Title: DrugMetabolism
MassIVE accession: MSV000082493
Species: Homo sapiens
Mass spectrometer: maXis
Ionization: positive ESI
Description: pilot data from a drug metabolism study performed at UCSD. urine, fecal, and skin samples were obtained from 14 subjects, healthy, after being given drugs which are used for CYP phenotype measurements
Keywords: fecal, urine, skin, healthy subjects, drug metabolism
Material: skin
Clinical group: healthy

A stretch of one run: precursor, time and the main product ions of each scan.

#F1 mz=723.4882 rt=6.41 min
- 663.454 (rel. 1.00)
- 664.458 (rel. 0.49)
- 607.391 (rel. 0.43)
- 551.331 (rel. 0.30)
- 685.436 (rel. 0.28)
- 495.268 (rel. 0.26)
- 608.395 (rel. 0.19)
- 552.332 (rel. 0.11)
- 439.204 (rel. 0.10)
- 665.462 (rel. 0.09)
- 686.441 (rel. 0.09)
- 496.275 (rel. 0.08)
- 383.142 (rel. 0.06)
- 553.331 (rel. 0.05)
- 609.397 (rel. 0.05)
- 117.088 (rel. 0.03)
- 440.207 (rel. 0.03)
- 99.078 (rel. 0.03)

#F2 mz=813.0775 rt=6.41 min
- 813.075 (rel. 1.00)
- 810.605 (rel. 0.77)
- 175.133 (rel. 0.76)
- 215.145 (rel. 0.75)
- 679.460 (rel. 0.64)
- 186.120 (rel. 0.58)
- 795.540 (rel. 0.50)
- 737.503 (rel. 0.47)
- 563.371 (rel. 0.45)
- 157.124 (rel. 0.43)
- 117.089 (rel. 0.40)
- 273.190 (rel. 0.40)
- 115.072 (rel. 0.39)
- 809.617 (rel. 0.39)
- 505.313 (rel. 0.37)
- 447.290 (rel. 0.35)
- 527.350 (rel. 0.34)
- 621.414 (rel. 0.33)

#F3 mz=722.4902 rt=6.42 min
- 663.453 (rel. 1.00)
- 664.454 (rel. 0.58)
- 607.392 (rel. 0.54)
- 551.328 (rel. 0.34)
- 495.266 (rel. 0.27)
- 608.394 (rel. 0.27)
- 685.432 (rel. 0.22)
- 665.462 (rel. 0.13)
- 439.205 (rel. 0.13)
- 552.334 (rel. 0.13)
- 496.266 (rel. 0.09)
- 383.137 (rel. 0.06)
- 609.399 (rel. 0.05)
- 686.442 (rel. 0.05)
- 553.333 (rel. 0.03)
- 384.145 (rel. 0.03)
- 327.081 (rel. 0.03)

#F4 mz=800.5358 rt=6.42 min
- 800.535 (rel. 1.00)
- 186.122 (rel. 0.46)
- 215.143 (rel. 0.40)
- 447.291 (rel. 0.33)
- 233.174 (rel. 0.31)
- 117.087 (rel. 0.29)
- 244.164 (rel. 0.29)
- 621.417 (rel. 0.28)
- 737.502 (rel. 0.23)
- 273.188 (rel. 0.23)
- 389.251 (rel. 0.22)
- 175.130 (rel. 0.20)
- 331.222 (rel. 0.19)
- 563.372 (rel. 0.19)
- 679.458 (rel. 0.18)
- 797.610 (rel. 0.18)
- 619.402 (rel. 0.18)
- 157.122 (rel. 0.18)

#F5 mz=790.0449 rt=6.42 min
- 175.132 (rel. 1.00)
- 87.038 (rel. 0.67)
- 233.173 (rel. 0.65)
- 204.152 (rel. 0.60)
- 117.089 (rel. 0.60)
- 108.083 (rel. 0.59)
- 137.105 (rel. 0.46)
- 663.452 (rel. 0.43)
- 125.078 (rel. 0.41)
- 124.084 (rel. 0.38)
- 157.120 (rel. 0.30)
- 99.076 (rel. 0.30)
- 262.196 (rel. 0.28)
- 166.125 (rel. 0.28)
- 291.221 (rel. 0.25)
- 425.311 (rel. 0.25)
- 244.160 (rel. 0.23)
- 607.387 (rel. 0.23)

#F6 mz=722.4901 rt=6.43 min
- 663.454 (rel. 1.00)
- 664.457 (rel. 0.47)
- 607.390 (rel. 0.42)
- 551.329 (rel. 0.23)
- 495.266 (rel. 0.18)
- 685.433 (rel. 0.15)
- 608.396 (rel. 0.14)
- 552.331 (rel. 0.10)
- 665.461 (rel. 0.10)
- 439.203 (rel. 0.07)
- 496.267 (rel. 0.06)
- 383.141 (rel. 0.04)
- 686.436 (rel. 0.03)
- 553.330 (rel. 0.03)
- 609.403 (rel. 0.03)

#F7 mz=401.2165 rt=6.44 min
- 352.681 (rel. 1.00)
- 399.309 (rel. 0.53)
- 353.682 (rel. 0.37)
- 324.651 (rel. 0.17)
- 278.084 (rel. 0.14)
- 390.712 (rel. 0.13)
- 353.194 (rel. 0.12)
- 105.028 (rel. 0.12)
- 299.169 (rel. 0.11)
- 163.072 (rel. 0.10)
- 355.180 (rel. 0.10)
- 180.987 (rel. 0.10)
- 264.049 (rel. 0.09)
- 358.003 (rel. 0.09)
- 379.003 (rel. 0.09)
- 399.244 (rel. 0.09)
- 369.096 (rel. 0.09)
- 161.078 (rel. 0.09)

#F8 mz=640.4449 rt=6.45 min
- 640.444 (rel. 1.00)
- 637.535 (rel. 0.20)
- 638.606 (rel. 0.12)
- 117.092 (rel. 0.07)
- 637.435 (rel. 0.07)
- 273.138 (rel. 0.07)
- 325.194 (rel. 0.07)
- 177.119 (rel. 0.06)
- 638.477 (rel. 0.06)
- 637.475 (rel. 0.05)
- 177.099 (rel. 0.05)
- 328.327 (rel. 0.05)
- 409.265 (rel. 0.05)
- 325.134 (rel. 0.05)
- 404.357 (rel. 0.05)
- 603.490 (rel. 0.05)
- 619.468 (rel. 0.05)
- 261.847 (rel. 0.04)

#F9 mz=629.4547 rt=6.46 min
- 214.156 (rel. 1.00)
- 185.133 (rel. 0.55)
- 243.180 (rel. 0.47)
- 173.150 (rel. 0.43)
- 231.196 (rel. 0.36)
- 115.108 (rel. 0.29)
- 117.085 (rel. 0.25)
- 175.132 (rel. 0.22)
- 81.027 (rel. 0.21)
- 233.186 (rel. 0.17)
- 272.198 (rel. 0.16)
- 177.114 (rel. 0.12)
- 241.219 (rel. 0.11)
- 347.276 (rel. 0.11)
- 101.093 (rel. 0.11)
- 425.291 (rel. 0.10)
- 115.069 (rel. 0.09)
- 461.336 (rel. 0.09)

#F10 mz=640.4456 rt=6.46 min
- 640.446 (rel. 1.00)
- 637.529 (rel. 0.13)
- 325.199 (rel. 0.07)
- 283.272 (rel. 0.06)
- 638.541 (rel. 0.06)
- 423.360 (rel. 0.05)
- 638.607 (rel. 0.05)
- 337.080 (rel. 0.05)
- 251.180 (rel. 0.04)
- 313.213 (rel. 0.04)
- 173.154 (rel. 0.04)
- 637.439 (rel. 0.03)
- 361.245 (rel. 0.03)
- 205.080 (rel. 0.03)
- 235.122 (rel. 0.03)
- 287.176 (rel. 0.03)
- 109.098 (rel. 0.03)
- 212.104 (rel. 0.03)

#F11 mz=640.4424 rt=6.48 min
- 640.445 (rel. 1.00)
- 311.296 (rel. 0.21)
- 638.537 (rel. 0.18)
- 637.517 (rel. 0.17)
- 271.152 (rel. 0.10)
- 638.615 (rel. 0.10)
- 155.103 (rel. 0.09)
- 301.157 (rel. 0.08)
- 166.081 (rel. 0.08)
- 299.876 (rel. 0.08)
- 637.429 (rel. 0.08)
- 337.104 (rel. 0.07)
- 488.322 (rel. 0.07)
- 559.421 (rel. 0.07)
- 632.699 (rel. 0.07)
- 166.130 (rel. 0.07)
- 546.370 (rel. 0.07)
- 327.178 (rel. 0.06)

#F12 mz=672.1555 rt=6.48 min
- 669.524 (rel. 1.00)
- 670.523 (rel. 0.54)
- 137.104 (rel. 0.37)
- 108.085 (rel. 0.35)
- 507.417 (rel. 0.27)
- 117.091 (rel. 0.25)
- 195.801 (rel. 0.22)
- 186.122 (rel. 0.20)
- 81.027 (rel. 0.19)
- 166.126 (rel. 0.19)
- 175.134 (rel. 0.18)
- 224.169 (rel. 0.15)
- 233.203 (rel. 0.15)
- 339.266 (rel. 0.14)
- 196.137 (rel. 0.13)
- 194.997 (rel. 0.13)
- 244.168 (rel. 0.12)
- 155.098 (rel. 0.12)

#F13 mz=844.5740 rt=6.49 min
- 844.583 (rel. 1.00)
- 842.584 (rel. 0.09)
- 842.242 (rel. 0.07)
- 841.576 (rel. 0.06)
- 233.177 (rel. 0.06)
- 302.208 (rel. 0.05)
- 841.129 (rel. 0.05)
- 117.084 (rel. 0.05)
- 842.647 (rel. 0.05)
- 843.052 (rel. 0.05)
- 115.070 (rel. 0.04)
- 365.137 (rel. 0.04)
- 822.212 (rel. 0.04)
- 834.224 (rel. 0.04)
- 621.409 (rel. 0.04)
- 237.150 (rel. 0.04)
- 389.782 (rel. 0.04)
- 445.232 (rel. 0.04)

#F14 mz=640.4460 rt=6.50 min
- 640.445 (rel. 1.00)
- 325.193 (rel. 0.10)
- 637.544 (rel. 0.10)
- 391.324 (rel. 0.09)
- 423.034 (rel. 0.08)
- 311.302 (rel. 0.07)
- 117.087 (rel. 0.06)
- 638.593 (rel. 0.06)
- 622.542 (rel. 0.06)
- 337.106 (rel. 0.06)
- 129.956 (rel. 0.06)
- 173.153 (rel. 0.06)
- 297.161 (rel. 0.06)
- 323.213 (rel. 0.06)
- 311.261 (rel. 0.05)
- 637.504 (rel. 0.05)
- 507.365 (rel. 0.05)
- 564.491 (rel. 0.05)

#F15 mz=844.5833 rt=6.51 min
- 844.577 (rel. 1.00)
- 842.572 (rel. 0.14)
- 842.605 (rel. 0.10)
- 337.109 (rel. 0.07)
- 842.101 (rel. 0.07)
- 273.192 (rel. 0.06)
- 175.131 (rel. 0.04)
- 505.322 (rel. 0.04)
- 842.907 (rel. 0.04)
- 841.646 (rel. 0.04)
- 841.090 (rel. 0.04)
- 842.662 (rel. 0.04)
- 308.051 (rel. 0.03)
- 834.084 (rel. 0.03)
- 117.089 (rel. 0.03)
- 365.140 (rel. 0.03)
- 755.838 (rel. 0.03)
- 302.218 (rel. 0.03)

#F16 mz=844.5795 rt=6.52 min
- 844.579 (rel. 1.00)
- 842.599 (rel. 0.13)
- 842.102 (rel. 0.05)
- 365.133 (rel. 0.04)
- 621.406 (rel. 0.03)
- 737.511 (rel. 0.03)
- 117.086 (rel. 0.03)
- 159.130 (rel. 0.03)
- 841.572 (rel. 0.02)
- 605.426 (rel. 0.02)
- 178.121 (rel. 0.02)
- 273.188 (rel. 0.02)
- 795.549 (rel. 0.02)
- 333.274 (rel. 0.02)
- 177.113 (rel. 0.02)
- 682.634 (rel. 0.02)
- 505.328 (rel. 0.02)
- 842.228 (rel. 0.02)

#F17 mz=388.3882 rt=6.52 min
- 388.394 (rel. 1.00)
- 296.332 (rel. 0.15)
- 297.339 (rel. 0.02)
- 346.669 (rel. 0.02)
- 189.110 (rel. 0.02)
- 282.275 (rel. 0.02)
- 384.789 (rel. 0.02)
- 284.168 (rel. 0.01)
- 386.345 (rel. 0.01)
- 330.142 (rel. 0.01)

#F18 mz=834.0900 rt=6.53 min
- 302.210 (rel. 1.00)
- 273.186 (rel. 0.93)
- 233.175 (rel. 0.92)
- 175.132 (rel. 0.91)
- 244.167 (rel. 0.87)
- 186.124 (rel. 0.82)
- 117.087 (rel. 0.73)
- 215.145 (rel. 0.71)
- 360.251 (rel. 0.60)
- 447.296 (rel. 0.58)
- 157.121 (rel. 0.58)
- 830.562 (rel. 0.57)
- 563.375 (rel. 0.55)
- 389.252 (rel. 0.52)
- 331.221 (rel. 0.47)
- 505.334 (rel. 0.47)
- 206.141 (rel. 0.47)
- 679.463 (rel. 0.45)

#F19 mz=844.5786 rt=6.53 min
- 844.582 (rel. 1.00)
- 842.601 (rel. 0.08)
- 842.101 (rel. 0.07)
- 843.078 (rel. 0.03)
- 841.601 (rel. 0.03)
- 447.297 (rel. 0.02)
- 621.418 (rel. 0.02)
- 389.253 (rel. 0.02)
- 485.341 (rel. 0.02)
- 175.135 (rel. 0.02)
- 99.076 (rel. 0.02)
- 273.188 (rel. 0.02)
- 505.346 (rel. 0.02)
- 841.116 (rel. 0.02)
- 186.122 (rel. 0.02)
- 506.357 (rel. 0.02)
- 157.102 (rel. 0.02)
- 291.213 (rel. 0.02)

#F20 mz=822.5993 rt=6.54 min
- 175.131 (rel. 1.00)
- 233.175 (rel. 0.91)
- 117.087 (rel. 0.75)
- 262.196 (rel. 0.62)
- 291.221 (rel. 0.53)
- 204.153 (rel. 0.42)
- 137.104 (rel. 0.41)
- 166.126 (rel. 0.33)
- 195.147 (rel. 0.33)
- 115.072 (rel. 0.32)
- 99.077 (rel. 0.27)
- 157.118 (rel. 0.22)
- 541.399 (rel. 0.22)
- 87.038 (rel. 0.19)
- 108.082 (rel. 0.19)
- 320.239 (rel. 0.18)
- 599.439 (rel. 0.18)
- 349.260 (rel. 0.17)

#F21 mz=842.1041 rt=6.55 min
- 842.109 (rel. 1.00)
- 796.552 (rel. 0.67)
- 157.101 (rel. 0.54)
- 117.087 (rel. 0.47)
- 389.251 (rel. 0.43)
- 505.329 (rel. 0.43)
- 447.293 (rel. 0.41)
- 737.506 (rel. 0.41)
- 839.654 (rel. 0.33)
- 115.078 (rel. 0.28)
- 302.207 (rel. 0.28)
- 679.470 (rel. 0.28)
- 157.077 (rel. 0.27)
- 331.210 (rel. 0.25)
- 157.122 (rel. 0.24)
- 529.448 (rel. 0.22)
- 623.439 (rel. 0.22)
- 241.215 (rel. 0.22)

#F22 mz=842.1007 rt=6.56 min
- 842.100 (rel. 1.00)
- 563.376 (rel. 0.30)
- 117.090 (rel. 0.25)
- 839.657 (rel. 0.24)
- 360.245 (rel. 0.24)
- 839.627 (rel. 0.21)
- 233.174 (rel. 0.20)
- 273.184 (rel. 0.16)
- 621.413 (rel. 0.14)
- 175.129 (rel. 0.14)
- 505.329 (rel. 0.13)
- 840.541 (rel. 0.13)
- 795.540 (rel. 0.11)
- 369.258 (rel. 0.11)
- 834.582 (rel. 0.10)
- 839.571 (rel. 0.10)
- 186.127 (rel. 0.10)
- 476.330 (rel. 0.10)

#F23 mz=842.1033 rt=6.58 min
- 842.102 (rel. 1.00)
- 117.087 (rel. 0.34)
- 621.414 (rel. 0.30)
- 175.132 (rel. 0.25)
- 233.173 (rel. 0.23)
- 215.144 (rel. 0.20)
- 186.120 (rel. 0.19)
- 244.163 (rel. 0.17)
- 302.202 (rel. 0.15)
- 525.363 (rel. 0.15)
- 561.364 (rel. 0.14)
- 737.505 (rel. 0.14)
- 108.081 (rel. 0.14)
- 563.383 (rel. 0.13)
- 795.536 (rel. 0.13)
- 429.288 (rel. 0.13)
- 505.334 (rel. 0.12)
- 157.104 (rel. 0.12)

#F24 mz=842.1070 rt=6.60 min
- 842.100 (rel. 1.00)
- 175.130 (rel. 0.53)
- 233.174 (rel. 0.53)
- 117.087 (rel. 0.50)
- 839.660 (rel. 0.50)
- 621.413 (rel. 0.42)
- 244.173 (rel. 0.41)
- 186.124 (rel. 0.34)
- 737.494 (rel. 0.31)
- 447.290 (rel. 0.29)
- 505.329 (rel. 0.28)
- 839.706 (rel. 0.27)
- 302.201 (rel. 0.27)
- 157.120 (rel. 0.26)
- 445.273 (rel. 0.26)
- 681.470 (rel. 0.25)
- 389.259 (rel. 0.23)
- 206.141 (rel. 0.23)

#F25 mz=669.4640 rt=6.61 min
- 669.464 (rel. 1.00)
- 667.494 (rel. 0.14)
- 339.236 (rel. 0.10)
- 108.082 (rel. 0.10)
- 234.835 (rel. 0.10)
- 215.144 (rel. 0.09)
- 365.129 (rel. 0.08)
- 666.533 (rel. 0.08)
- 340.228 (rel. 0.07)
- 667.547 (rel. 0.07)
- 282.273 (rel. 0.07)
- 366.140 (rel. 0.07)
- 508.412 (rel. 0.06)
- 155.097 (rel. 0.06)
- 207.155 (rel. 0.06)
- 195.149 (rel. 0.06)
- 115.072 (rel. 0.06)
- 592.621 (rel. 0.06)

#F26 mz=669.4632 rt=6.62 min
- 669.460 (rel. 1.00)
- 667.473 (rel. 0.20)
- 339.235 (rel. 0.19)
- 667.542 (rel. 0.15)
- 653.528 (rel. 0.10)
- 365.135 (rel. 0.09)
- 255.234 (rel. 0.09)
- 416.230 (rel. 0.09)
- 309.279 (rel. 0.08)
- 96.033 (rel. 0.08)
- 331.168 (rel. 0.08)
- 667.328 (rel. 0.08)
- 227.200 (rel. 0.07)
- 508.429 (rel. 0.07)
- 666.552 (rel. 0.07)
- 411.345 (rel. 0.07)
- 213.014 (rel. 0.07)
- 173.151 (rel. 0.07)

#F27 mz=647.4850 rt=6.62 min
- 337.107 (rel. 1.00)
- 173.158 (rel. 0.22)
- 175.133 (rel. 0.22)
- 233.159 (rel. 0.15)
- 115.107 (rel. 0.14)
- 117.087 (rel. 0.14)
- 338.108 (rel. 0.13)
- 161.112 (rel. 0.10)
- 284.268 (rel. 0.09)
- 99.079 (rel. 0.09)
- 337.060 (rel. 0.09)
- 174.133 (rel. 0.08)
- 291.221 (rel. 0.08)
- 166.131 (rel. 0.08)
- 372.217 (rel. 0.07)
- 644.516 (rel. 0.07)
- 269.253 (rel. 0.07)
- 276.221 (rel. 0.07)

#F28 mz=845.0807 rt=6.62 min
- 845.079 (rel. 1.00)
- 842.595 (rel. 0.08)
- 842.102 (rel. 0.04)
- 843.111 (rel. 0.04)
- 563.383 (rel. 0.03)
- 175.131 (rel. 0.03)
- 215.142 (rel. 0.03)
- 157.119 (rel. 0.03)
- 389.256 (rel. 0.02)
- 843.565 (rel. 0.02)
- 842.317 (rel. 0.02)
- 843.374 (rel. 0.02)
- 843.051 (rel. 0.02)
- 842.238 (rel. 0.02)
- 186.119 (rel. 0.02)
- 841.641 (rel. 0.02)
- 101.093 (rel. 0.02)
- 291.218 (rel. 0.02)

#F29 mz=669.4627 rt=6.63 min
- 669.466 (rel. 1.00)
- 667.467 (rel. 0.12)
- 667.505 (rel. 0.11)
- 666.456 (rel. 0.10)
- 507.416 (rel. 0.06)
- 666.536 (rel. 0.06)
- 133.084 (rel. 0.05)
- 339.233 (rel. 0.05)
- 309.282 (rel. 0.05)
- 115.109 (rel. 0.05)
- 367.225 (rel. 0.05)
- 330.739 (rel. 0.05)
- 99.074 (rel. 0.05)
- 519.012 (rel. 0.05)
- 341.231 (rel. 0.04)
- 355.172 (rel. 0.04)
- 108.086 (rel. 0.04)
- 175.129 (rel. 0.04)

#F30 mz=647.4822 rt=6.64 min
- 337.104 (rel. 1.00)
- 173.154 (rel. 0.21)
- 645.470 (rel. 0.18)
- 338.106 (rel. 0.16)
- 233.174 (rel. 0.14)
- 117.088 (rel. 0.14)
- 102.068 (rel. 0.10)
- 175.138 (rel. 0.09)
- 133.080 (rel. 0.08)
- 325.219 (rel. 0.07)
- 644.533 (rel. 0.07)
- 350.275 (rel. 0.07)
- 644.483 (rel. 0.07)
- 647.486 (rel. 0.07)
- 205.088 (rel. 0.06)
- 595.348 (rel. 0.06)
- 643.743 (rel. 0.06)
- 215.163 (rel. 0.06)
